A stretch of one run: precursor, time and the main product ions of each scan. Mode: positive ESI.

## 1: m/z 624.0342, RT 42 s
331.9531  4.3% / 413.9752  4.0% / 477.9912  6.9% / 540.0032  17.9% / 558.0134  4.9% / 622.0288  100.0%

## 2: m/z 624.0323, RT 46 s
475.9909  5.7% / 477.9894  6.7% / 540.0039  14.7% / 558.0170  6.1% / 622.0290  100.0%

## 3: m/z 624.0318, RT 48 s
455.9889  4.1% / 475.9929  4.2% / 477.9885  6.7% / 540.0066  19.5% / 622.0298  100.0%

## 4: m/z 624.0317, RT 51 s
477.9906  5.5% / 540.0059  14.7% / 558.0153  4.9% / 622.0291  100.0%

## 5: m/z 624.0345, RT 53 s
393.9693  5.3% / 455.9886  4.5% / 477.9910  7.4% / 540.0064  18.0% / 558.0170  7.7% / 622.0295  100.0%

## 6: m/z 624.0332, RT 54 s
475.9959  5.0% / 477.9903  6.6% / 540.0073  15.5% / 558.0140  5.6% / 622.0288  100.0%

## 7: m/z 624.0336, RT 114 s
393.9677  4.9% / 475.9922  4.7% / 477.9878  5.7% / 540.0052  10.7% / 622.0290  100.0%

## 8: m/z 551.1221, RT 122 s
135.0447  7.4% / 145.0285  12.1% / 163.0392  100.0% / 164.0429  8.4% / 213.0063  4.9% / 273.0239  5.2% / 375.0377  5.8% / 393.0462  6.0% / 411.0578  19.1% / 412.0685  5.2% / 429.0686  12.3%

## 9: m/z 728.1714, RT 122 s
145.0271  5.8% / 163.0395  79.3% / 164.0409  12.1% / 215.0529  4.4% / 374.0729  9.0% / 377.0838  100.0% / 378.0881  11.7% / 405.0668  4.5% / 411.0587  5.8% / 429.0717  7.3% / 567.1027  5.8% / 585.1103  6.2% / 586.1205  5.3%

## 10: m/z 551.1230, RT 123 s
135.0448  4.4% / 145.0302  8.4% / 163.0392  100.0% / 164.0426  12.3% / 213.0050  5.1% / 249.0276  4.4% / 387.0598  4.0% / 393.0471  10.6% / 405.0687  4.2% / 411.0583  14.4% / 429.0684  10.8% / 430.0703  4.7%

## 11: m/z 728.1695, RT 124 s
145.0277  5.3% / 163.0392  84.9% / 164.0426  9.8% / 215.0518  6.3% / 374.0758  7.7% / 377.0843  100.0% / 378.0856  8.7% / 411.0588  11.5% / 429.0685  10.0% / 567.0991  4.4% / 585.1096  5.9%

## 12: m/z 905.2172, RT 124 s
145.0277  6.9% / 163.0391  100.0% / 164.0432  15.3% / 231.0195  4.5% / 374.0748  15.6% / 393.0440  4.2% / 405.0662  5.0% / 411.0598  16.8% / 429.0698  10.6% / 567.1027  7.8% / 585.1114  10.4% / 747.1396  8.4% / 748.1383  6.3%

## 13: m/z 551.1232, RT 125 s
135.0434  4.3% / 145.0286  6.1% / 163.0386  100.0% / 164.0431  10.4% / 213.0100  4.3% / 273.0329  4.4% / 393.0507  5.1% / 411.0585  12.9% / 429.0694  10.1%

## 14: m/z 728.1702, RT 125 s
135.0446  5.8% / 145.0273  4.3% / 163.0390  100.0% / 164.0419  13.3% / 215.0518  6.5% / 359.0732  5.8% / 374.0742  7.7% / 377.0844  98.3% / 378.0876  10.4% / 393.0470  9.0% / 405.0688  4.2% / 411.0584  7.8% / 429.0698  9.1% / 567.0997  4.5% / 585.1146  7.4%

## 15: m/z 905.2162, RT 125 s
135.0438  4.4% / 145.0297  6.6% / 163.0389  100.0% / 164.0415  13.8% / 213.0043  4.4% / 231.0166  4.9% / 369.0582  4.4% / 374.0734  16.3% / 393.0485  10.0% / 411.0611  17.6% / 412.0681  5.4% / 429.0704  9.0% / 430.0687  5.2% / 555.0886  5.6% / 567.1020  5.4% / 585.1116  20.0% / 747.1373  11.0% / 748.1342  4.6%

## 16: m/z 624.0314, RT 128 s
331.9534  4.2% / 393.9719  4.0% / 477.9890  5.4% / 540.0048  15.6% / 558.0140  5.0% / 622.0287  100.0%

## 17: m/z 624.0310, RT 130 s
477.9884  5.9% / 540.0042  17.6% / 558.0168  5.3% / 622.0297  100.0%

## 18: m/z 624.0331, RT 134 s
393.9670  4.6% / 477.9887  5.8% / 540.0045  16.8% / 558.0123  6.8% / 622.0278  100.0%

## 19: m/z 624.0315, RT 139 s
413.9773  5.9% / 455.9867  5.6% / 477.9869  6.6% / 540.0067  13.1% / 558.0152  4.8% / 622.0291  100.0%

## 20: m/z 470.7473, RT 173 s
127.0380  4.1% / 145.0495  6.7% / 161.1332  10.1% / 255.2107  5.6% / 273.2206  5.1% / 391.1845  100.0% / 391.6855  39.4% / 392.1866  9.8% / 414.3358  8.7% / 432.3462  4.6% / 453.2289  4.0% / 461.7421  45.3% / 462.2423  23.2% / 462.7442  8.2% / 470.7474  6.8%

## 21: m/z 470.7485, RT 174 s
127.0398  4.1% / 145.0498  7.0% / 161.1325  8.4% / 255.2108  6.0% / 273.2216  5.7% / 391.1851  100.0% / 391.6864  34.1% / 392.1876  9.4% / 414.3343  8.1% / 432.3452  5.3% / 461.7424  45.6% / 462.2435  22.5% / 462.7427  9.2% / 470.7473  8.1%

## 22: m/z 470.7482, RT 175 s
127.0390  17.3% / 145.0508  22.2% / 161.1337  15.3% / 163.0594  6.6% / 177.0551  7.4% / 255.2118  11.9% / 273.2202  7.8% / 322.2102  6.7% / 391.1840  100.0% / 391.6842  57.7% / 392.1884  12.7% / 414.3337  11.3% / 432.3450  11.1% / 460.7304  10.6% / 461.7418  70.8% / 462.2412  19.6% / 462.7438  6.6% / 470.7435  17.5%

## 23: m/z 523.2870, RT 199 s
97.0275  5.3% / 127.0388  5.2% / 129.0544  13.6% / 143.0860  5.1% / 144.0670  8.4% / 145.0500  13.6% / 147.0658  12.3% / 162.0768  5.9% / 230.0659  5.6% / 253.1939  22.1% / 271.2055  6.1% / 288.1069  10.5% / 306.1231  5.7% / 398.3480  5.3% / 414.3356  100.0% / 415.3396  27.4% / 416.3495  31.5% / 417.3529  9.0%

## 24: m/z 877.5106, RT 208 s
114.0917  5.1% / 129.0550  8.6% / 147.0648  6.1% / 253.1951  13.7% / 254.1984  5.1% / 255.2112  4.3% / 850.4904  5.9% / 868.5051  100.0% / 869.5078  48.0% / 870.5094  12.5%

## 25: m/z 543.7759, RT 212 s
127.0381  11.5% / 161.1328  9.6% / 185.0130  5.4% / 186.0734  8.3% / 253.1966  7.7% / 255.2099  6.3% / 289.0921  8.5% / 317.1635  5.3% / 416.3527  19.2% / 462.7474  9.5% / 463.2505  12.9% / 472.2108  13.7% / 472.7135  8.5% / 534.2679  6.0% / 534.7697  15.2% / 535.2705  15.9% / 535.7672  8.6% / 543.7760  100.0%

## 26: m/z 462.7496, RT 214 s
145.0479  5.3% / 163.0607  8.7% / 255.2096  5.4% / 390.6848  5.5% / 391.1814  17.6% / 391.6904  13.8% / 414.3381  9.0% / 416.3517  22.1% / 453.7434  7.7% / 454.2390  8.9% / 462.7516  100.0%

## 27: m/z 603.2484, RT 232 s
119.0482  7.6% / 147.0445  56.3% / 148.0476  8.2% / 204.1024  41.8% / 205.1044  8.0% / 218.1181  14.5% / 275.1767  8.7% / 292.2035  7.7% / 312.1183  11.8% / 321.1189  8.9% / 421.2155  18.4% / 423.1255  9.4% / 437.1392  9.7% / 438.2373  16.1% / 439.2398  8.6% / 530.2245  15.4% / 530.7263  9.0% / 603.2487  100.0%

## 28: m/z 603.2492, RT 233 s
147.0443  40.9% / 204.1001  24.0% / 218.1160  10.0% / 275.1734  8.6% / 292.2018  10.4% / 312.1120  5.7% / 321.1202  5.3% / 405.1087  6.7% / 420.2268  6.9% / 421.2130  10.3% / 437.1393  5.9% / 438.2380  11.7% / 441.1353  4.8% / 455.1478  4.6% / 501.7015  4.1% / 530.2319  6.1% / 530.7281  4.6% / 603.2482  100.0%

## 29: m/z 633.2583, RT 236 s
119.0484  11.7% / 145.0267  8.9% / 147.0433  74.2% / 177.0552  27.8% / 178.0598  8.6% / 204.1020  13.1% / 218.1180  10.1% / 234.1120  26.9% / 292.1999  15.6% / 327.1178  11.5% / 421.2106  18.1% / 451.2270  12.4% / 468.2516  21.1% / 545.2354  14.5% / 545.7359  13.6% / 560.2365  18.7% / 560.7425  8.9% / 633.2601  100.0%

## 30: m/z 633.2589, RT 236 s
145.0276  9.9% / 147.0446  39.1% / 177.0551  36.9% / 204.1026  20.9% / 218.1167  19.4% / 234.1116  21.4% / 293.2009  11.4% / 305.1823  9.6% / 322.2123  13.9% / 327.1229  11.6% / 336.1304  16.6% / 421.2092  13.3% / 468.2486  36.3% / 469.2469  10.0% / 545.2273  16.6% / 545.7367  14.0% / 560.7401  11.5% / 633.2582  100.0%

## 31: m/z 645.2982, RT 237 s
145.0287  22.5% / 147.0444  31.3% / 177.0549  100.0% / 178.0580  11.5% / 204.1021  17.5% / 234.1125  61.2% / 275.1791  7.8% / 292.2019  9.7% / 305.1882  19.9% / 322.2122  32.1% / 323.2152  9.4% / 450.2372  23.9% / 451.2346  12.5% / 468.2491  71.8% / 469.2514  26.5% / 480.2477  22.7% / 498.2599  53.7% / 499.2623  20.9%

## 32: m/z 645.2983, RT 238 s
145.0277  10.6% / 147.0444  20.0% / 177.0547  100.0% / 178.0579  8.5% / 204.1026  18.1% / 234.1130  46.6% / 275.1745  9.7% / 292.2032  9.7% / 305.1855  16.3% / 322.2131  30.2% / 323.2145  8.5% / 450.2382  22.9% / 468.2501  62.0% / 469.2538  24.1% / 470.2575  6.6% / 480.2480  14.5% / 498.2593  45.9% / 499.2625  18.8%

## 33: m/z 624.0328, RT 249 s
455.9872  5.3% / 475.9940  4.5% / 477.9911  6.2% / 540.0073  14.3% / 558.0129  5.9% / 622.0294  100.0%

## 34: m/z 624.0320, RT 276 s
477.9871  6.3% / 540.0050  10.1% / 622.0295  100.0%

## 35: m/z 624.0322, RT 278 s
393.9698  5.0% / 477.9893  7.0% / 540.0041  18.7% / 558.0208  6.9% / 622.0292  100.0%

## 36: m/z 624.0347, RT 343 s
331.9505  5.1% / 393.9698  6.6% / 455.9865  8.2% / 475.9893  4.7% / 477.9875  9.2% / 540.0056  22.5% / 558.0146  7.7% / 622.0285  100.0% / 624.0386  4.3%

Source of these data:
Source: Solanum umbelliferum
MS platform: maXis
Sample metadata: material: flower; method: maXis QTOF, C18, positive mode
Data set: 3D Nightshade MaXis
Keywords: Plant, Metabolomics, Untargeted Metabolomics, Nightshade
